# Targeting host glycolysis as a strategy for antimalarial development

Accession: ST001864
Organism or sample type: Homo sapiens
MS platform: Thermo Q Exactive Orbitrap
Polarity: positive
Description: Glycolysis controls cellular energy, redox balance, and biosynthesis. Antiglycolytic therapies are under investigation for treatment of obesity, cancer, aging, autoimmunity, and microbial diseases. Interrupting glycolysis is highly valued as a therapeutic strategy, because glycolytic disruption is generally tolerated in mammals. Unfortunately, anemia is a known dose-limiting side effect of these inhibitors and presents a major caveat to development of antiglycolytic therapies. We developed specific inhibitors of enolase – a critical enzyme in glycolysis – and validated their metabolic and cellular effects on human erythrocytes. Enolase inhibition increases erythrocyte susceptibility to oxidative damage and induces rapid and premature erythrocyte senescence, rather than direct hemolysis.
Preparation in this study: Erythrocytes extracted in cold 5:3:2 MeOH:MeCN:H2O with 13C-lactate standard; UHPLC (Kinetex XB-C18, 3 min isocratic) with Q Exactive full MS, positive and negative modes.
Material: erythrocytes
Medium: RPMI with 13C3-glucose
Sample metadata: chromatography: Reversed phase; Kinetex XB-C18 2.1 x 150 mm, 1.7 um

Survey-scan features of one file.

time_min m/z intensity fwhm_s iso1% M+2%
1.61 125.096 1.1e5 4 - -
1.61 205.097 9.6e4 15 - -
1.62 144.102 2.2e5 10 - -
1.63 236.975 1.2e5 9 - -
1.63 292.959 9.4e4 3 - -
1.64 350.101 2.3e5 14 - -
1.64 207.174 1.0e5 5 - -
1.64 217.106 9.3e4 5 - -
1.66 158.042 1.9e5 6 - -
1.67 147.044 2.0e5 6 - -
1.67 637.157 1.8e5 5 - -
1.67 324.412 1.8e5 6 - -
1.68 245.059 2.7e5 5 - -
1.68 173.523 2.2e5 7 - -
1.68 68.352 1.4e5 4 - -
1.68 362.010 1.4e5 5 - -
1.68 440.022 7.5e4 4 - -
1.69 340.081 2.2e5 4 - -
1.69 364.011 8.6e4 4 - -
1.70 267.970 2.8e5 4 - -
1.70 285.014 2.1e5 3 - -
1.70 162.058 8.2e4 6 - -
1.70 665.119 6.7e4 4 - -
1.71 145.988 1.8e5 3 - -
1.71 165.938 8.6e4 4 - -
1.72 178.090 7.1e4 7 - -
1.72 193.953 6.9e4 20 - -
1.73 655.154 1.9e5 5 - -
1.73 175.119 8.6e4 13 - -
1.74 627.175 2.1e5 3 - -
1.75 342.073 2.7e5 3 - -
1.75 122.060 2.3e5 10 - -
1.75 157.097 2.3e5 7 - -
1.75 358.047 2.3e5 3 - -
1.75 144.102 2.2e5 3 - -
1.75 277.062 1.8e5 4 - -
1.75 134.956 9.9e4 13 - -
1.76 237.960 1.9e5 5 - -
1.76 176.971 9.9e4 8 - -
1.76 192.159 8.5e4 15 - -
1.77 196.957 2.4e5 9 - -
1.77 219.973 2.2e5 16 - -
1.77 78.014 2.2e5 7 - -
1.77 98.512 2.0e5 5 - -
1.77 209.965 9.9e4 8 - -
1.77 133.101 8.0e4 3 - -
1.77 140.071 8.0e4 6 - -
1.78 245.968 1.5e5 4 - -
1.78 242.983 8.2e4 10 - -
1.78 259.958 8.0e4 11 - -
1.78 118.006 7.1e4 4 - -
1.79 370.053 1.6e5 6 - -
1.79 133.101 1.1e5 3 - -
1.79 213.959 7.9e4 32 - -
1.79 191.978 6.4e4 9 - -
1.80 221.973 1.5e5 15 - -
1.80 144.081 6.2e4 15 - -
1.80 195.175 5.5e4 4 - -
1.80 146.118 5.5e4 9 - -
1.81 121.069 1.3e5 4 - -
1.81 179.107 7.7e4 9 - -
1.81 162.058 7.5e4 8 - -
1.81 201.123 6.3e4 8 - -
1.81 125.060 5.4e4 6 - -
1.82 163.115 1.8e5 6 - -
1.82 74.062 1.0e5 9 - -
1.82 116.978 7.9e4 3 - -
1.82 195.969 6.2e4 9 - -
1.84 85.066 2.0e5 6 - -
1.85 79.044 2.7e5 7 - -
1.85 122.060 2.0e5 3 - -
1.85 85.049 1.8e5 8 - -
1.85 124.076 8.0e4 8 - -
1.85 197.944 6.0e4 13 - -
1.86 236.975 1.7e5 6 - -
1.86 139.021 1.7e5 5 - -
1.86 141.984 1.3e5 11 - -
1.86 118.050 4.5e4 6 - -
1.87 147.044 1.5e5 6 - -
1.87 307.083 1.3e5 8 - -
1.87 183.085 1.1e5 6 - -
1.87 193.144 6.1e4 9 - -
1.87 155.974 5.4e4 3 - -
1.87 165.091 4.7e4 5 - -
1.88 127.123 1.5e5 4 - -
1.88 157.170 1.5e5 4 - -
1.88 132.115 1.5e5 4 - -
1.88 340.045 1.3e5 3 - -
1.88 250.210 1.3e5 6 - -
1.88 266.233 6.0e4 7 - -
1.88 208.981 5.4e4 21 - -
1.88 126.972 4.2e4 4 - -
1.89 98.513 2.1e5 6 - -
1.89 314.085 1.9e5 13 - -
1.89 239.128 1.3e5 5 - -
1.89 215.139 4.7e4 8 - -
1.90 171.077 1.3e5 2 - -
1.90 111.969 6.0e4 5 - -
1.90 126.066 5.9e4 8 - -
1.90 164.071 5.6e4 7 - -
1.90 151.087 5.1e4 7 - -
1.91 79.502 2.4e5 28 - -
1.91 71.061 7.7e4 7 - -
1.92 292.102 1.3e5 4 - -
1.92 116.978 1.2e5 3 - -
1.92 140.070 1.1e5 4 - -
1.92 79.047 1.0e5 4 - -
1.93 122.060 2.2e5 4 - -
1.93 218.139 1.6e5 15 - -
1.93 118.943 1.1e5 8 - -
1.93 242.158 9.6e4 6 - -
1.93 377.263 8.8e4 9 - -
1.93 167.082 8.8e4 11 - -
1.93 176.009 4.5e4 3 - -
1.94 124.087 1.0e5 3 - -
1.94 148.097 9.2e4 16 - -
1.94 104.108 8.7e4 6 - -
1.94 156.991 5.4e4 4 - -
1.94 241.216 5.4e4 8 - -
1.95 110.020 1.2e5 12 - -
1.95 118.006 1.1e5 5 - -
1.96 122.060 2.2e5 3 - -
1.96 275.095 1.6e5 4 - -
1.96 185.129 5.8e4 8 - -
1.96 115.039 5.4e4 6 - -
1.97 98.513 2.2e5 5 - -
1.97 76.999 1.3e5 5 - -
1.97 238.071 1.3e5 10 - -
1.97 372.101 9.1e4 6 - -
1.97 234.097 6.0e4 11 - -
1.98 344.091 1.0e5 5 - -
1.98 115.059 9.9e4 6 - -
1.98 163.050 5.2e4 4 - -
1.98 154.061 4.6e4 4 - -
1.99 82.066 1.4e5 15 - -
1.99 261.088 3.9e4 5 - -
1.99 183.081 3.7e4 3 - -
2.00 130.123 5.0e4 6 - -
2.00 195.968 4.9e4 4 - -
2.01 122.060 2.1e5 4 - -
2.01 174.113 4.4e4 9 - -
2.02 90.508 1.4e5 20 - -
2.02 120.981 8.8e4 8 - -
2.02 145.104 8.6e4 3 - -
2.02 164.970 4.7e4 3 - -
2.02 160.034 4.5e4 3 - -
2.02 156.077 4.4e4 10 - -
2.04 193.143 9.2e4 13 - -
2.04 287.162 8.7e4 24 - -
2.04 129.053 8.6e4 33 - -
2.04 159.965 5.2e4 8 - -
2.05 100.511 2.3e5 37 - -
2.05 256.081 1.4e5 10 - -
2.05 156.966 1.3e5 3 - -
2.05 154.967 1.1e5 14 - -
2.05 148.116 9.8e4 6 - -
2.05 75.058 8.5e4 18 - -
2.05 185.118 6.8e4 8 - -
2.05 169.159 5.0e4 11 - -
2.06 98.513 2.5e5 8 - -
2.06 176.038 2.0e5 6 - -
2.06 126.972 9.4e4 10 - -
2.06 119.090 8.6e4 15 - -
2.06 201.008 7.1e4 11 - -
2.06 221.154 6.8e4 8 - -
2.06 126.956 4.2e4 7 - -
2.07 317.115 2.0e5 11 - -
2.07 322.107 1.7e5 6 - -
2.07 140.951 1.4e5 40 - -
2.07 155.118 5.1e4 11 - -
2.07 366.133 5.0e4 4 - -
2.07 161.060 4.1e4 7 - -
2.07 392.287 3.9e4 6 - -
2.08 172.977 2.1e5 44 - -
2.08 104.108 8.4e4 13 - -
2.08 201.123 6.9e4 11 - -
2.09 89.507 1.5e5 22 - -
2.09 140.071 1.3e5 15 - -
2.09 131.053 1.3e5 10 - -
2.10 181.097 4.9e4 9 - -
2.10 165.066 4.9e4 11 - -
2.11 156.102 9.1e4 15 - -
2.11 145.035 4.6e4 8 - -
2.11 115.070 4.5e4 5 - -
2.11 112.087 4.5e4 11 - -
2.12 143.959 2.4e5 30 - -
2.12 90.948 1.1e5 33 - -
2.12 156.042 8.8e4 4 - -
2.12 118.050 8.3e4 10 - -
2.12 150.014 8.1e4 40 - -
2.12 183.175 3.7e4 3 - -
2.13 131.974 2.7e5 54 - -
2.13 139.988 2.6e5 49 - -
2.13 163.060 9.8e4 9 - -
2.13 266.233 9.0e4 8 - -
2.14 98.513 2.4e5 4 - -
2.14 181.159 9.2e4 17 - -
2.14 129.055 8.0e4 5 - -
2.14 164.079 7.7e4 15 - -
2.14 126.067 7.0e4 8 - -
